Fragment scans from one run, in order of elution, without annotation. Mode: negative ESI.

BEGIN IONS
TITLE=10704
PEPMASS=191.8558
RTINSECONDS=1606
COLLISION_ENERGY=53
50.420 52
54.160 52
61.988 100
66.598 61
76.494 72
79.636 67
88.610 74
148.290 65
176.507 67
180.443 72
END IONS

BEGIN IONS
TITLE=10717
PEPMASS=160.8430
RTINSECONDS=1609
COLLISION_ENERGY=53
55.700 2
64.776 3
72.926 3
73.030 3
84.427 3
98.784 3
127.270 3
155.753 3
160.843 100
END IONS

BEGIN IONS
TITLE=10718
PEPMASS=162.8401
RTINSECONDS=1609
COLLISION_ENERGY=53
55.135 3
66.178 2
66.615 3
70.708 3
97.689 3
103.143 3
104.798 3
112.791 3
115.782 3
146.489 4
162.840 100
END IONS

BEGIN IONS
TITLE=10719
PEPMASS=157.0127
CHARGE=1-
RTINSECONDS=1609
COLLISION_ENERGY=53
55.137 20
69.633 17
70.279 18
71.137 18
89.025 100
89.400 19
96.563 19
117.592 17
END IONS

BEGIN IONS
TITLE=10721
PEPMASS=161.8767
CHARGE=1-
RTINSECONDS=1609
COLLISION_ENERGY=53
71.971 29
119.120 37
141.997 29
143.866 100
161.877 45
END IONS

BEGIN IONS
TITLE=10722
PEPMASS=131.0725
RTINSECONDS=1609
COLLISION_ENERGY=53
54.939 60
76.068 72
85.066 100
131.072 73
END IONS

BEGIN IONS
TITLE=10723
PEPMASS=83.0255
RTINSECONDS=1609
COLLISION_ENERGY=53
53.926 50
66.729 48
83.026 100
END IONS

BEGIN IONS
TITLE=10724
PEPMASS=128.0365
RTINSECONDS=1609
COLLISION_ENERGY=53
51.747 54
76.496 67
79.893 68
85.598 65
91.975 100
END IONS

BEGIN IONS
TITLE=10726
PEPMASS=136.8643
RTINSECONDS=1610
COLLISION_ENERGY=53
50.403 33
60.544 36
68.742 48
81.261 47
93.035 100
103.447 42
111.002 44
130.429 38
132.335 42
136.864 76
END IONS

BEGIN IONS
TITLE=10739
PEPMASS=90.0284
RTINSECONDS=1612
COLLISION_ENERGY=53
54.348 6
59.705 6
62.604 6
72.018 6
72.126 6
77.401 6
80.769 6
90.028 100
END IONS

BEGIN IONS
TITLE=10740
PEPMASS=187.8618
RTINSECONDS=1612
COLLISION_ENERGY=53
51.071 4
59.027 4
61.988 100
62.013 4
65.052 4
83.062 6
92.938 5
141.869 80
159.880 50
187.862 8
END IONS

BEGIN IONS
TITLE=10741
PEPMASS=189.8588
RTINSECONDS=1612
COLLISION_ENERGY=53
61.988 100
126.054 9
143.866 97
161.877 70
164.965 11
171.162 9
178.000 11
189.859 12
END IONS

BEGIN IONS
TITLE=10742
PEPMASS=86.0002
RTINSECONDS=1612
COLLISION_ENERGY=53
61.664 43
86.000 100
END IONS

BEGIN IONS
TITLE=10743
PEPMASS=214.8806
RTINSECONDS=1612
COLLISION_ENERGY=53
61.988 51
113.153 28
122.896 100
158.835 35
174.014 33
END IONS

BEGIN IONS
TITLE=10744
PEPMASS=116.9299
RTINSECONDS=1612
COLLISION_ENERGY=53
64.497 18
70.454 18
91.429 20
99.218 21
99.927 100
116.930 39
END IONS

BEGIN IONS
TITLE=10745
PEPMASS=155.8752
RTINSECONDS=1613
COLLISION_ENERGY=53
51.243 18
57.976 100
62.265 20
89.685 25
116.603 23
119.683 29
130.280 24
END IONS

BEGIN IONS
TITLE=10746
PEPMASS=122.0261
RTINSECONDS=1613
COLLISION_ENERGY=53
56.891 32
61.988 100
91.975 52
105.060 38
114.919 38
END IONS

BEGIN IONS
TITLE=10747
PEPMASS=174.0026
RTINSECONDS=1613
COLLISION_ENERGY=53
55.577 16
61.988 100
68.440 17
73.545 16
145.662 17
END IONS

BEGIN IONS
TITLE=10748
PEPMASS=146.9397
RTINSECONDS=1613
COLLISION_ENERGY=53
61.988 100
62.730 4
89.025 5
115.038 4
124.314 4
END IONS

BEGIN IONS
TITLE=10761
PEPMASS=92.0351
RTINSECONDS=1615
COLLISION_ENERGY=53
53.675 12
64.858 13
65.988 13
66.174 13
82.723 13
92.035 100
END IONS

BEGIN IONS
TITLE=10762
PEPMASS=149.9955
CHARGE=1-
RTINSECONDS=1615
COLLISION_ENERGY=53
51.027 80
51.996 89
52.939 70
137.176 100
END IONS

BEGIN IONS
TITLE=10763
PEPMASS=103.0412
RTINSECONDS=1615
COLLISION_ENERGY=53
50.290 43
57.035 62
59.014 100
60.022 42
78.333 46
78.863 43
END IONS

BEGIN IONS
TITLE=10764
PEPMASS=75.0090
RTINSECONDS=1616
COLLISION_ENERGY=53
54.245 13
60.425 11
75.009 100
END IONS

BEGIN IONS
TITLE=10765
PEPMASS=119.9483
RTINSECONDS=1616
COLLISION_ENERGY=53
53.241 9
55.078 9
60.795 11
61.988 100
90.844 11
END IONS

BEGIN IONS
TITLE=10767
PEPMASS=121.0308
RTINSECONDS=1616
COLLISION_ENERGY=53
51.451 31
121.031 100
END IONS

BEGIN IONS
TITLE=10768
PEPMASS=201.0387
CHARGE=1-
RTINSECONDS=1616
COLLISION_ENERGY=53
72.255 53
77.795 50
79.879 56
82.580 54
89.025 100
105.066 53
114.584 51
END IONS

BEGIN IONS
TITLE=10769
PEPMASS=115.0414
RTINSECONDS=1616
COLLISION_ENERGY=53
69.813 80
76.810 98
80.603 83
93.080 100
END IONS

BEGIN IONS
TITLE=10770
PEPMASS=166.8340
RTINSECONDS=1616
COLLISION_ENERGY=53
59.930 71
65.230 90
89.916 73
151.755 86
166.834 100
END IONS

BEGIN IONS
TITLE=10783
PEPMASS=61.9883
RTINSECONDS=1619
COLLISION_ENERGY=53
61.988 100
END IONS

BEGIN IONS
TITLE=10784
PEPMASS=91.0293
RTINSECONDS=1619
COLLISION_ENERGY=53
55.264 57
60.904 66
84.817 65
91.029 100
END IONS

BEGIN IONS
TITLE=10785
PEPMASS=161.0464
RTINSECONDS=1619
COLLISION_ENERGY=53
51.879 86
54.381 87
55.127 79
101.738 100
106.603 93
110.139 90
141.290 99
END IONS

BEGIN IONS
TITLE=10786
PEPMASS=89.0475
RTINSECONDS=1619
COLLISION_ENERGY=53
71.014 100
72.993 17
87.010 77
END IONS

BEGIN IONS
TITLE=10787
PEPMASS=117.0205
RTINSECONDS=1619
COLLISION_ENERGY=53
55.013 21
77.088 21
99.927 100
END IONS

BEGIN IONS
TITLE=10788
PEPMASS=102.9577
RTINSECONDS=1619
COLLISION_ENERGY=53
50.031 32
57.034 53
59.014 100
60.035 35
62.921 42
73.030 61
END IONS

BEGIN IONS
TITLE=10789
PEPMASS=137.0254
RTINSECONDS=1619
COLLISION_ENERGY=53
61.994 22
91.975 33
93.035 100
END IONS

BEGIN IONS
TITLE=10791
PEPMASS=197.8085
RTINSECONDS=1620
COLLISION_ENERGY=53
62.505 73
72.570 80
90.158 81
97.805 79
116.097 85
135.721 100
147.044 92
149.955 93
END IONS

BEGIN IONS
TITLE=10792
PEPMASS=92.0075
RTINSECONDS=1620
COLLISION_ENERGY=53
54.100 87
75.897 89
76.555 100
END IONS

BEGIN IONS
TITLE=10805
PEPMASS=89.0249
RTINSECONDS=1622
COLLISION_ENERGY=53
71.014 3
87.009 3
89.025 100
END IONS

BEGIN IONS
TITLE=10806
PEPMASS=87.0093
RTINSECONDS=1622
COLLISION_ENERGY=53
52.000 28
72.151 47
76.962 34
87.009 100
END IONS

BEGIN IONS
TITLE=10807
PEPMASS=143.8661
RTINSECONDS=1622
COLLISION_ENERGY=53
51.172 71
51.882 87
65.122 77
66.940 84
79.363 73
80.199 83
91.977 93
106.324 78
108.354 100
END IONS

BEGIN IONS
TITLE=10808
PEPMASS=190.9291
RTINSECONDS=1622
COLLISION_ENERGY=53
75.018 50
75.942 43
80.018 47
87.926 75
102.950 100
153.103 55
END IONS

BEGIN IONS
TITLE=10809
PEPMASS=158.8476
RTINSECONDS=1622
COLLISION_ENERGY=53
51.961 72
64.460 67
68.797 66
73.037 67
84.659 73
87.809 71
121.749 71
133.358 79
134.548 88
134.631 84
149.663 71
158.848 100
END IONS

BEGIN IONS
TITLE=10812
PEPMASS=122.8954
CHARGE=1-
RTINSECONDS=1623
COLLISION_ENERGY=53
56.862 77
57.454 94
64.413 91
76.315 88
86.502 93
91.513 100
END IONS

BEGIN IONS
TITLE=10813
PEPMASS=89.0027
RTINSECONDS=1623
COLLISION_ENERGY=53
71.014 100
87.009 79
END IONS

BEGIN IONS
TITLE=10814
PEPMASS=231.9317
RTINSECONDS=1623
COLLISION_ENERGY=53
51.214 82
53.060 69
58.736 63
67.521 74
68.140 78
75.521 68
97.808 79
142.937 100
148.336 78
149.463 81
198.554 91
END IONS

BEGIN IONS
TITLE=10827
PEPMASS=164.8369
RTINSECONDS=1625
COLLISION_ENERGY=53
54.595 11
95.853 16
101.787 14
164.837 100
END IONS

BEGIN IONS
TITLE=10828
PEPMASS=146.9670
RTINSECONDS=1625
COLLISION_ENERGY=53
54.975 4
61.988 100
83.014 3
89.025 7
END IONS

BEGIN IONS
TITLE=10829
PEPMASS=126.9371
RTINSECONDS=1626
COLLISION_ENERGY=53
57.480 38
59.585 40
82.947 100
END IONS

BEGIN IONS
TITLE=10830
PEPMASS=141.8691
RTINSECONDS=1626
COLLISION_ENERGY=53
56.547 46
56.573 48
66.020 53
80.695 63
101.402 74
137.319 73
141.869 100
END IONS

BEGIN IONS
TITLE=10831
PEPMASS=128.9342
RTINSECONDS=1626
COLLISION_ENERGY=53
51.791 73
56.818 75
57.618 80
75.289 73
75.658 71
75.674 83
78.810 76
96.073 90
109.983 100
110.322 99
END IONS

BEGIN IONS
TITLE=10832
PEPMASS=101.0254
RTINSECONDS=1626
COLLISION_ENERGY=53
53.905 89
57.045 100
72.053 100
88.143 97
91.846 95
END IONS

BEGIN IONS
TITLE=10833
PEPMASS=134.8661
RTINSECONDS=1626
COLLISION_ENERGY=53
53.115 19
79.121 22
95.502 23
98.098 26
102.873 26
134.867 100
END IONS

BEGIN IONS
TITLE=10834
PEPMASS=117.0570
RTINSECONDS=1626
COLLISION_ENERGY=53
59.079 19
73.030 50
99.927 100
115.021 21
END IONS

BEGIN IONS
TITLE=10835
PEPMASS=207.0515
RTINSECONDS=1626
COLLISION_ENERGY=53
72.022 84
77.670 84
128.653 100
END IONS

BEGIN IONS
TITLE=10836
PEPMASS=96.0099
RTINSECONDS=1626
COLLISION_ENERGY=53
50.003 46
55.479 39
68.014 100
69.773 37
73.527 32
84.417 35
END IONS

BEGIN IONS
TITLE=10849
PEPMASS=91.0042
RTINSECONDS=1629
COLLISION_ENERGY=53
51.823 78
53.980 98
65.294 100
77.773 92
88.198 95
END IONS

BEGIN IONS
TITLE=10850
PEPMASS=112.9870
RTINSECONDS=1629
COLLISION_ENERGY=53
58.062 15
68.996 100
72.106 14
90.101 16
END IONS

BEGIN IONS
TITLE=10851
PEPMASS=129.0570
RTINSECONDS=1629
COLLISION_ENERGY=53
52.871 77
57.857 64
59.699 63
61.695 68
63.322 64
65.597 77
65.681 84
80.160 81
83.942 78
84.335 87
84.933 86
84.943 100
END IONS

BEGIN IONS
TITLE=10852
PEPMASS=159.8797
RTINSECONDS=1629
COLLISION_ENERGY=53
60.143 23
77.654 26
91.975 35
141.869 99
159.880 100
END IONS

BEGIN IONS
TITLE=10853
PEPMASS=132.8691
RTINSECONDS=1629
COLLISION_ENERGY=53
62.524 30
66.748 30
71.248 26
85.128 29
124.888 32
132.869 100
END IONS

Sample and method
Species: Rattus norvegicus
Acquired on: Thermo Q Exactive Orbitrap
Sample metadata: health: control (group housed); time: 3 weeks treatment; treatment: fluoxetine; material: serum; dose: 15 mg/kg/day; group: Control
Title: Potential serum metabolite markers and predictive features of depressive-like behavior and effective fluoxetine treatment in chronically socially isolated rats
